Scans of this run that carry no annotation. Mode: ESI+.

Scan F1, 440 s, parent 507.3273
507.327:1.00
505.345:0.11
504.380:0.01
463.184:0.02
419.993:0.02
418.991:0.02
373.237:0.02
357.238:0.05
346.203:0.02
269.191:0.01
242.164:0.04
227.180:0.01
171.075:0.01
167.059:0.02

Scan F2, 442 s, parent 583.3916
583.391:1.00
581.389:0.08
581.344:0.10
580.386:0.04
580.346:0.04
389.258:0.03
372.230:0.02
371.225:0.04
233.179:0.03
188.107:0.03
177.117:0.07
175.137:0.03
133.086:0.04
131.078:0.02

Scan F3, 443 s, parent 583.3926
583.391:1.00
581.358:0.23
581.229:0.01
580.367:0.08
580.320:0.04
515.265:0.01
463.202:0.01
460.944:0.01
389.237:0.01
233.174:0.02
177.118:0.02
175.133:0.02
133.088:0.04
117.098:0.02

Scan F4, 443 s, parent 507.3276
507.330:1.00
505.348:0.06
505.287:0.02
463.169:0.02
397.166:0.02
373.229:0.04
357.236:0.03
259.090:0.02
243.124:0.02
242.169:0.02
215.096:0.02
171.066:0.02
149.064:0.04
127.044:0.02

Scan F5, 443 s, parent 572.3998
505.330:0.42
447.304:0.44
389.255:0.53
389.219:0.33
313.195:0.32
255.155:0.30
233.174:0.35
195.082:0.24
177.116:0.25
175.139:1.00
151.058:0.33
133.092:0.25
117.094:0.50
115.082:0.33

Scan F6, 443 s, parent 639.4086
639.407:1.00
637.413:0.07
636.456:0.01
421.221:0.01
367.188:0.01
357.211:0.01
335.127:0.04
331.217:0.02
326.260:0.01
325.273:0.04
288.143:0.01
287.156:0.01
155.074:0.01
121.110:0.01

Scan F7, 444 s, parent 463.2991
463.300:1.00
461.324:0.05
461.299:0.05
377.191:0.02
354.407:0.03
352.385:0.02
338.163:0.02
337.165:0.04
313.217:0.02
242.164:0.07
215.098:0.02
188.063:0.02
135.126:0.02
127.043:0.02

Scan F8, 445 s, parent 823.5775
823.578:0.99
427.337:0.09
427.232:0.05
425.294:0.06
423.241:0.08
422.235:0.44
421.233:1.00
322.145:0.05
321.135:0.17
185.074:0.05
184.076:0.61
184.029:0.04
149.062:0.24
146.984:0.06

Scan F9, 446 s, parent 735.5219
735.522:1.00
733.544:0.01
733.468:0.01
427.245:0.01
423.240:0.02
422.237:0.08
421.231:0.40
322.137:0.01
321.143:0.07
221.057:0.01
185.078:0.03
184.076:0.33
149.062:0.01
146.987:0.02

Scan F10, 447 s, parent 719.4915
719.492:0.72
717.452:0.03
716.470:0.03
421.225:0.06
407.291:0.02
405.289:0.02
391.285:0.02
335.254:0.02
335.116:0.03
251.048:0.02
186.079:0.02
185.075:0.09
184.076:1.00
149.065:0.02

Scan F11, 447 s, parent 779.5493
779.550:1.00
777.483:0.04
777.431:0.04
597.485:0.04
465.259:0.07
422.236:0.05
421.230:0.20
384.284:0.05
383.307:0.12
383.292:0.11
185.081:0.09
184.076:0.85
149.066:0.30
146.988:0.14

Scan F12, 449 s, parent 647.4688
647.469:1.00
645.376:0.01
645.309:0.01
645.253:0.01
339.259:0.01
337.104:0.01
336.126:0.02
335.257:0.01
335.124:0.12
185.078:0.01
184.075:0.12
149.063:0.01

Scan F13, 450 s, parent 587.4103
587.412:1.00
585.420:0.02
585.369:0.03
584.403:0.01
341.138:0.01
331.172:0.02
291.216:0.01
228.973:0.01
184.976:0.01
133.096:0.01
129.076:0.01
121.067:0.01
117.076:0.01
105.039:0.01

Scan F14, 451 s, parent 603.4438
603.443:1.00
601.428:0.01
601.365:0.01
488.327:0.01
483.357:0.01
335.117:0.01
313.200:0.01
255.156:0.01
149.063:0.01
133.089:0.01
117.098:0.01

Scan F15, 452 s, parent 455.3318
455.333:1.00
453.522:0.05
453.305:0.01
452.514:0.05
329.132:0.01
315.153:0.01
315.118:0.01
313.371:0.01
312.364:0.01
256.085:0.01
199.100:0.01
184.209:0.01
128.070:0.01
105.080:0.01

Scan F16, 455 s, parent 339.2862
339.286:1.00
337.193:0.05
236.238:0.12
233.230:0.05
193.132:0.06
184.079:0.16
177.143:0.05
167.119:0.06
136.125:0.05
135.122:0.06
131.093:0.05
121.108:0.14

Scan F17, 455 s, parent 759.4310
759.430:0.33
757.455:0.01
691.368:0.04
678.481:0.02
677.479:0.06
641.424:0.03
641.381:0.02
640.411:0.14
639.408:0.38
421.232:0.05
185.080:0.07
184.076:1.00
165.058:0.02
125.004:0.02

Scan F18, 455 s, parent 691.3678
691.369:1.00
689.443:0.02
689.380:0.04
688.380:0.02
687.878:0.02
571.411:0.03
371.218:0.02
340.293:0.02
339.289:0.09
335.130:0.02
184.075:0.21
165.057:0.06
149.062:0.02
133.092:0.03

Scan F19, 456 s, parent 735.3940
735.395:1.00
733.534:0.02
733.480:0.01
732.375:0.01
615.430:0.02
422.234:0.07
421.231:0.35
384.313:0.01
383.312:0.02
321.139:0.06
221.051:0.02
185.076:0.03
184.076:0.36
165.059:0.02

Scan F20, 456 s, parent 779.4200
779.419:1.00
777.533:0.01
777.478:0.01
776.993:0.02
776.492:0.02
721.475:0.01
660.475:0.01
659.471:0.02
597.486:0.01
421.231:0.04
384.315:0.02
383.312:0.17
184.076:0.15
146.985:0.02

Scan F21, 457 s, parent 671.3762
671.375:0.43
669.390:0.01
590.428:0.01
589.427:0.02
553.360:0.08
552.357:0.32
551.353:1.00
184.076:0.04

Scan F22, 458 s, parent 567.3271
567.327:1.00
565.349:0.08
526.844:0.01
526.353:0.01
447.249:0.01
322.147:0.03
321.144:0.13
267.193:0.03
231.061:0.01
221.059:0.04
215.068:0.01
203.044:0.01
187.037:0.01
146.988:0.03

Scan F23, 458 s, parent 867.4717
867.473:1.00
865.567:0.01
768.550:0.01
767.579:0.01
767.524:0.01
766.539:0.02
766.452:0.01
421.235:0.02
184.078:0.01
177.117:0.01

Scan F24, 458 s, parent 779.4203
779.421:1.00
777.488:0.02
776.994:0.02
776.495:0.02
776.442:0.02
721.481:0.01
422.234:0.03
421.227:0.09
384.315:0.02
383.312:0.12
321.149:0.01
185.077:0.02
184.076:0.25
146.984:0.04

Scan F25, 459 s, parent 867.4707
867.473:1.00
865.560:0.01
767.541:0.01
766.544:0.01
766.507:0.01
747.519:0.01
523.352:0.01
469.300:0.01
422.237:0.01
421.220:0.02
381.302:0.01
184.071:0.01
177.115:0.01
133.089:0.01

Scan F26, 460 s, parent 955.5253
955.528:1.00
953.623:0.01
953.532:0.01
953.481:0.01
951.628:0.01
855.589:0.03
854.592:0.03
824.447:0.01
823.437:0.02
545.341:0.01
523.359:0.02
421.220:0.01
329.299:0.01
184.075:0.02

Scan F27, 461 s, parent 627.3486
627.350:0.24
625.382:0.02
509.330:0.04
508.330:0.30
508.207:0.01
507.328:1.00

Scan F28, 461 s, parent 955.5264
955.526:1.00
953.670:0.03
953.548:0.03
953.476:0.02
855.594:0.02
854.601:0.03
853.596:0.02
823.438:0.02
593.330:0.01
545.340:0.02
523.352:0.04
421.225:0.03
184.074:0.02
133.093:0.01

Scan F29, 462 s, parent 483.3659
483.369:0.56
481.327:0.22
481.283:0.54
480.281:1.00
227.129:0.15
189.117:0.50
184.059:0.12
171.095:0.14
154.099:0.13
125.098:0.35
101.067:0.14
97.109:0.23
97.097:0.16
95.089:0.14

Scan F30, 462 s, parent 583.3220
583.320:0.14
465.307:0.05
464.304:0.27
463.301:1.00

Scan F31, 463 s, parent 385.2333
385.230:0.91
383.313:1.00
383.223:0.08
327.086:0.08
324.319:0.07
305.128:0.06
294.287:0.06
287.124:0.21
250.931:0.06
185.135:0.05
159.082:0.09
143.088:0.05
135.111:0.08
95.098:0.06

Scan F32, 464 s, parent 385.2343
385.230:1.00
383.309:0.82
383.226:0.12
288.125:0.07
287.123:0.29
284.271:0.07
273.113:0.05
200.226:0.06
177.078:0.07
175.067:0.05
171.086:0.05
143.062:0.04
97.110:0.05
95.089:0.07

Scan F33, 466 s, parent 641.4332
641.432:1.00
639.898:0.01
639.404:0.61
639.173:0.01
638.429:0.02
522.340:0.01
521.343:0.03
447.284:0.01
385.222:0.01
331.213:0.01
282.280:0.01
175.129:0.01
143.112:0.03
117.097:0.01

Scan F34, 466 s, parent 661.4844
661.486:1.00
659.526:0.01
659.409:0.04
658.472:0.01
386.242:0.01
385.232:0.04
336.115:0.01
335.122:0.07
319.131:0.01
301.139:0.02
213.103:0.01
209.125:0.01
184.078:0.19
131.081:0.01

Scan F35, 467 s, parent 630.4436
628.470:0.15
628.353:0.71
627.354:0.70
621.422:0.13
563.373:0.14
508.332:0.55
507.329:1.00
447.283:0.22
389.247:0.23
291.216:0.20
233.177:0.52
177.120:0.14
175.136:0.57
117.095:0.36

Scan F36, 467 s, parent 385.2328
385.235:1.00
383.316:0.30
367.337:0.22
287.126:0.23
199.151:0.23
173.137:0.23
162.143:0.08
161.134:0.14
160.122:0.11
159.120:0.35
149.135:0.10
147.112:0.11
145.106:0.11
133.104:0.09

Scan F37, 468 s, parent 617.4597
617.456:1.00
615.421:0.04
615.369:0.02
614.890:0.01
561.283:0.02
558.030:0.03
539.987:0.03
475.995:0.02
369.169:0.03
335.125:0.02
287.936:0.01
175.039:0.01
159.123:0.01
115.077:0.01

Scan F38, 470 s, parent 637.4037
637.405:0.81
635.453:0.09
635.401:0.07
634.456:0.03
521.337:0.06
521.304:0.03
345.142:0.06
340.255:0.08
339.252:0.51
322.145:0.11
321.142:1.00
221.054:0.15
203.047:0.15
146.986:0.23

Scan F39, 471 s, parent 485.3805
485.380:1.00
483.406:0.01
483.359:0.03
483.303:0.02
483.265:0.02
482.474:0.01
360.218:0.01
343.151:0.01
327.081:0.01
289.242:0.01
255.232:0.01
186.011:0.01
149.063:0.05
127.115:0.01

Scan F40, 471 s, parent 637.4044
637.404:1.00
635.430:0.49
635.390:0.42
634.451:0.11
634.416:0.07
521.340:0.14
345.142:0.18
340.253:0.09
339.248:0.72
322.149:0.19
321.143:0.99
221.060:0.18
203.044:0.11
146.987:0.27

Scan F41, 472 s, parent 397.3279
397.326:1.00
395.291:0.04
395.263:0.02
352.246:0.02
299.146:0.02
298.245:0.02
199.073:0.06
189.018:0.02
184.075:0.04
175.016:0.05
168.113:0.02
135.005:0.02
123.125:0.02
98.990:0.03

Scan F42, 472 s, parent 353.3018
353.302:0.58
295.232:0.05
264.271:0.43
264.215:0.06
256.272:0.11
236.218:0.06
184.077:1.00
157.978:0.06
149.137:0.06
135.124:0.06
133.103:0.06
125.004:0.14
124.977:0.06
121.094:0.07

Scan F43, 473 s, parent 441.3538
441.353:1.00
439.332:0.06
401.287:0.02
400.275:0.02
399.250:0.03
271.245:0.03
270.243:0.06
243.216:0.02
242.208:0.07
229.154:0.02
227.201:0.02
199.172:0.02
139.092:0.02
106.095:0.02

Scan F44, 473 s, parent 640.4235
640.416:1.00
638.411:0.23
637.400:0.34
637.340:0.06
622.352:0.03
522.355:0.03
521.355:0.08
339.253:0.09
335.125:0.05
322.152:0.04
321.143:0.25
291.223:0.04
221.058:0.05
133.086:0.03

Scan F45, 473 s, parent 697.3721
695.501:0.04
695.445:0.10
695.394:0.05
694.482:0.05
694.449:0.04
514.454:0.05
386.240:0.08
385.235:0.40
385.152:0.04
353.298:0.04
337.120:0.08
336.131:0.21
335.123:1.00
184.075:0.10

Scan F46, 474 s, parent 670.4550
670.456:1.00
668.420:0.04
668.288:0.01
667.388:0.04
605.310:0.01
551.350:0.01
385.230:0.01
336.134:0.01
335.124:0.02
233.176:0.01
184.077:0.03
175.138:0.01
170.121:0.01
117.094:0.02

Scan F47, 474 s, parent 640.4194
640.414:1.00
638.399:0.26
638.339:0.07
637.396:0.45
637.268:0.04
521.344:0.08
521.291:0.04
421.218:0.05
385.238:0.04
339.248:0.10
335.127:0.10
322.139:0.05
321.143:0.15
146.989:0.06

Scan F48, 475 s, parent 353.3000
353.296:0.17
351.250:0.09
284.296:0.07
265.236:0.07
264.269:0.48
264.228:0.07
200.198:0.05
197.064:0.05
185.072:0.07
184.077:1.00
137.140:0.05
135.126:0.08
110.107:0.05
95.094:0.05

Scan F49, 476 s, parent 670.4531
670.452:1.00
668.386:0.06
668.278:0.01
667.382:0.10
483.371:0.01
414.247:0.01
335.124:0.01
321.141:0.01
233.177:0.01
227.139:0.01
184.078:0.02
175.133:0.01
170.120:0.01
117.098:0.01

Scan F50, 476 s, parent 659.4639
659.460:1.00
657.451:0.24
657.344:0.24
447.294:0.27
401.218:0.26
389.250:0.52
383.206:0.27
335.127:0.67
331.203:0.25
233.176:0.51
227.129:0.23
184.077:0.39
175.137:0.91
117.096:0.80

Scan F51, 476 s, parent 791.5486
791.546:0.65
789.539:0.20
788.531:0.04
788.484:0.03
787.521:0.04
429.301:0.02
422.232:0.02
421.233:0.08
399.250:0.03
335.128:0.02
227.201:0.03
185.078:0.07
184.075:1.00
104.113:0.02

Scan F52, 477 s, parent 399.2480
399.245:0.62
397.324:1.00
383.329:0.22
365.329:0.12
329.248:0.14
247.239:0.12
239.181:0.10
201.130:0.10
199.071:0.21
175.114:0.31
173.136:0.10
149.130:0.10
145.101:0.13
109.106:0.15

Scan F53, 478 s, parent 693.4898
693.487:1.00
691.469:0.06
691.371:0.09
690.511:0.05
690.451:0.03
638.449:0.06
514.464:0.11
386.235:0.03
385.235:0.08
379.282:0.04
336.124:0.03
335.125:0.18
184.076:0.23
146.986:0.04

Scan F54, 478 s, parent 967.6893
967.693:1.00
965.636:0.03
965.548:0.03
965.474:0.02
965.120:0.02
963.553:0.03
963.457:0.02
963.082:0.04
697.524:0.05
573.372:0.02
514.459:0.03
493.365:0.03
491.375:0.03
133.091:0.03

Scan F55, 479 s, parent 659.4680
659.469:1.00
657.446:0.02
656.451:0.01
563.380:0.01
505.336:0.01
447.297:0.01
389.253:0.01
383.200:0.01
335.125:0.03
331.214:0.01
213.117:0.01
184.076:0.01
175.141:0.01
117.093:0.02

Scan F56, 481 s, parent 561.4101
561.407:1.00
559.423:0.06
559.386:0.08
559.257:0.02
558.400:0.05
558.344:0.02
507.246:0.02
449.283:0.06
321.145:0.02
264.263:0.03
261.146:0.02
219.066:0.02
129.043:0.02
127.042:0.02

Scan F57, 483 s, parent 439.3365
439.338:1.00
437.408:0.01
437.372:0.01
437.325:0.01
437.265:0.01
437.228:0.01
421.352:0.01
400.241:0.01
309.223:0.01
173.104:0.01
167.017:0.01
165.109:0.01
135.120:0.01
113.068:0.01

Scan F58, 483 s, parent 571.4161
571.419:1.00
569.401:0.04
569.329:0.02
569.280:0.02
568.397:0.01
289.105:0.02
247.203:0.01
240.161:0.01
199.148:0.01
166.079:0.01
164.994:0.01
163.081:0.01
157.124:0.02
105.043:0.01

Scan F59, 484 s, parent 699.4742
699.477:1.00
697.517:0.14
696.452:0.05
640.454:0.02
639.458:0.09
638.448:0.20
515.460:0.09
514.460:0.19
385.236:0.02
336.122:0.02
335.121:0.07
184.076:0.46
175.134:0.02
146.984:0.03

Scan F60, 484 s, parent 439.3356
439.337:1.00
437.343:0.03
437.287:0.07
437.223:0.03
437.168:0.03
436.319:0.02
422.382:0.02
422.354:0.02
401.294:0.02
399.253:0.02
343.229:0.02
151.154:0.02
120.088:0.03
109.108:0.04

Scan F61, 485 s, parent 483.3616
483.363:1.00
481.552:0.06
481.369:0.03
481.331:0.03
480.543:0.06
480.459:0.02
480.375:0.02
480.323:0.02
466.408:0.02
421.324:0.02
413.262:0.03
229.143:0.01
149.070:0.03
105.040:0.02

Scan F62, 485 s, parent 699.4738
699.475:1.00
697.525:0.06
696.440:0.01
640.467:0.01
639.459:0.03
638.449:0.07
515.461:0.02
514.457:0.05
336.131:0.01
335.125:0.02
186.123:0.01
184.076:0.16
175.135:0.01
146.986:0.01

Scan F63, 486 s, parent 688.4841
685.457:0.17
621.418:0.15
563.362:0.11
551.393:0.11
505.340:0.12
447.288:0.23
389.252:0.16
371.237:0.14
335.119:0.33
313.202:0.19
233.176:0.44
184.076:1.00
175.137:0.45
117.096:0.21

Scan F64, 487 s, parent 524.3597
524.357:1.00
522.377:0.06
522.331:0.03
522.294:0.03
521.365:0.09
521.250:0.02
341.306:0.04
335.213:0.02
311.289:0.03
267.120:0.04
245.136:0.02
231.150:0.02
211.095:0.03
139.038:0.02

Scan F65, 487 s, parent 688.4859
686.432:0.15
685.458:0.23
685.406:0.16
621.417:0.18
505.330:0.16
447.295:0.22
389.255:0.24
335.129:0.30
313.202:0.22
291.220:0.15
233.176:0.61
184.076:1.00
175.136:0.48
117.096:0.41

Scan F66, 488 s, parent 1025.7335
1025.736:1.00
1023.676:0.03
1022.633:0.02
1021.627:0.03
790.982:0.01
755.533:0.01
698.506:0.02
697.541:0.01
509.092:0.01
413.248:0.02
299.159:0.02
200.943:0.01
184.077:0.02
173.161:0.01

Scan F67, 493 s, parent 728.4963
728.494:0.82
725.468:0.07
724.965:0.04
666.476:0.06
542.496:0.03
415.266:0.04
414.264:0.16
413.263:0.49
393.296:0.03
337.103:0.16
336.127:0.24
335.124:1.00
301.137:0.04
184.077:0.17

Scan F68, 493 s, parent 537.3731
537.375:1.00
535.446:0.02
535.405:0.02
535.355:0.02
535.309:0.03
495.302:0.03
419.278:0.03
413.258:0.02
313.272:0.05
281.135:0.06
267.265:0.05
226.114:0.02
225.110:0.20
143.112:0.02

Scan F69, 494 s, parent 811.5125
809.571:0.11
423.235:0.02
422.234:0.18
421.308:0.03
421.230:1.00
414.266:0.03
413.264:0.10
322.151:0.03
321.145:0.11
221.058:0.04
203.048:0.02
185.078:0.03
184.076:0.35
146.985:0.04

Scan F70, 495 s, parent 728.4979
728.496:1.00
726.516:0.01
726.448:0.01
725.552:0.01
725.468:0.02
724.967:0.01
666.484:0.02
414.268:0.07
413.265:0.16
393.296:0.06
337.106:0.03
336.128:0.08
335.124:0.24
184.075:0.04

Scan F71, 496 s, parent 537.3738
537.374:1.00
535.359:0.06
501.350:0.05
496.312:0.08
495.296:0.15
413.271:0.05
383.337:0.06
284.247:0.05
239.235:0.08
225.109:0.13
200.956:0.07
171.134:0.06
161.134:0.05
143.117:0.10

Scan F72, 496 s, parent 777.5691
777.567:1.00
775.536:0.09
775.480:0.06
414.267:0.07
413.265:0.27
393.298:0.15
391.317:0.06
389.339:0.08
386.241:0.05
385.234:0.13
301.141:0.05
185.154:0.08
184.075:0.29
146.985:0.05

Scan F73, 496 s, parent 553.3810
553.379:1.00
551.521:0.01
551.358:0.35
550.415:0.02
455.256:0.01
415.266:0.01
414.272:0.02
413.262:0.04
300.293:0.02
286.276:0.01
216.934:0.01
161.025:0.01
133.092:0.01
97.054:0.01

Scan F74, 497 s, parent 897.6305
897.629:1.00
895.677:0.01
895.619:0.01
894.624:0.01
509.369:0.02
509.318:0.01
507.354:0.02
506.376:0.02
505.361:0.01
505.341:0.01
504.371:0.04
503.376:0.04
421.228:0.01
413.261:0.02

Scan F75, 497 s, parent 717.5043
715.495:0.06
715.415:0.06
679.471:0.05
393.294:0.06
389.239:0.06
331.202:0.05
313.205:0.06
291.218:0.06
233.174:0.10
186.119:0.06
185.074:0.05
184.076:1.00
175.133:0.12
117.094:0.11

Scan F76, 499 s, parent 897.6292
897.630:1.00
895.558:0.01
509.370:0.01
507.384:0.01
507.330:0.01
505.410:0.01
505.340:0.01
504.369:0.01
503.375:0.02
501.355:0.02
492.395:0.01
492.361:0.01
421.243:0.01
413.265:0.01

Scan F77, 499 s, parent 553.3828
553.383:1.00
551.356:0.65
551.175:0.03
550.445:0.03
519.384:0.02
438.289:0.02
414.271:0.03
300.283:0.02
258.128:0.02
254.247:0.02
254.123:0.02
177.095:0.02
167.035:0.02
155.059:0.02

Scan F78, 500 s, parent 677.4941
677.495:1.00
675.482:0.02
674.462:0.01
199.095:0.01
185.080:0.01
184.076:0.26
125.006:0.01

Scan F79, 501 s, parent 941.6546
941.655:1.00
939.606:0.01
939.550:0.01
938.656:0.01
809.526:0.01
551.399:0.01
549.394:0.01
547.384:0.01
546.426:0.01
545.412:0.03
421.234:0.01
421.196:0.01
291.230:0.01

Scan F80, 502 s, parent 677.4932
677.495:1.00
675.478:0.01
185.079:0.01
184.076:0.12

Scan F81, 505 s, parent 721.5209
721.521:1.00
184.075:0.02

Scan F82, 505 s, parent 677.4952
677.494:1.00
184.075:0.04

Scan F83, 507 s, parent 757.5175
757.518:1.00
755.991:0.01
755.477:0.01
754.497:0.01
617.429:0.01
442.298:0.02
441.298:0.02
337.104:0.01
336.126:0.02
335.123:0.03
291.228:0.01
185.078:0.01
184.076:0.08
133.089:0.01

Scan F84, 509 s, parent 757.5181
757.517:1.00
756.009:0.01
755.500:0.02
754.536:0.01
754.494:0.01
617.428:0.01
442.303:0.01
441.296:0.02
337.106:0.02
336.128:0.03
335.126:0.05
185.079:0.01
184.076:0.10
133.091:0.01

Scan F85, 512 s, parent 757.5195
757.521:1.00
755.997:0.10
755.502:0.15
755.372:0.03
754.548:0.04
443.309:0.02
442.299:0.07
441.297:0.10
337.106:0.06
336.131:0.11
335.127:0.19
185.082:0.03
184.077:0.42
175.136:0.02

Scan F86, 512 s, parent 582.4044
582.402:1.00
580.399:0.26
580.325:0.15
579.421:0.22
579.384:0.37
441.318:0.21
417.354:0.07
315.178:0.34
291.233:0.09
227.123:0.09
225.116:0.12
197.079:0.07
165.094:0.22
133.093:0.08

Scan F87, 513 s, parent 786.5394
786.538:1.00
784.546:0.02
784.487:0.02
783.543:0.02
783.468:0.02
422.233:0.02
421.230:0.05
393.290:0.01
366.138:0.02
365.132:0.05
335.122:0.02
184.075:0.11
175.138:0.01
117.096:0.01

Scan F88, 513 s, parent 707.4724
707.471:1.00
705.493:0.24
704.524:0.03
704.480:0.05
520.360:0.04
519.362:0.13
506.349:0.04
505.348:0.13
452.232:0.04
451.231:0.15
225.112:0.12
211.098:0.04
185.077:0.03
184.075:0.38

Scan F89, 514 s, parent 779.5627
779.564:1.00
777.488:0.02
776.578:0.02
455.313:0.06
441.295:0.03
421.233:0.02
413.262:0.02
365.132:0.02
233.175:0.01
185.080:0.01
184.076:0.11
158.970:0.02
146.985:0.02
117.096:0.02

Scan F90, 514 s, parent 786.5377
786.538:1.00
784.584:0.01
784.528:0.01
784.492:0.01
783.495:0.01
782.561:0.01
366.132:0.01
365.137:0.01
184.077:0.03
175.136:0.01
117.097:0.01

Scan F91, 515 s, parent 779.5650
779.563:1.00
777.573:0.02
777.528:0.02
776.595:0.01
775.578:0.02
455.308:0.06
455.259:0.02
441.296:0.04
413.262:0.01
389.246:0.02
365.132:0.03
184.076:0.09
175.134:0.02
117.098:0.02

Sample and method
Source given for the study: animalia
Acquired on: maXis
Preparation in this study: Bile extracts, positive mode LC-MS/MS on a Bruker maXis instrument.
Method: positive mode LC-MS/MS, maXis
Material: bile
Study: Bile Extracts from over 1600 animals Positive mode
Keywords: Bile Acids, Animals, Bile Salts
MassIVE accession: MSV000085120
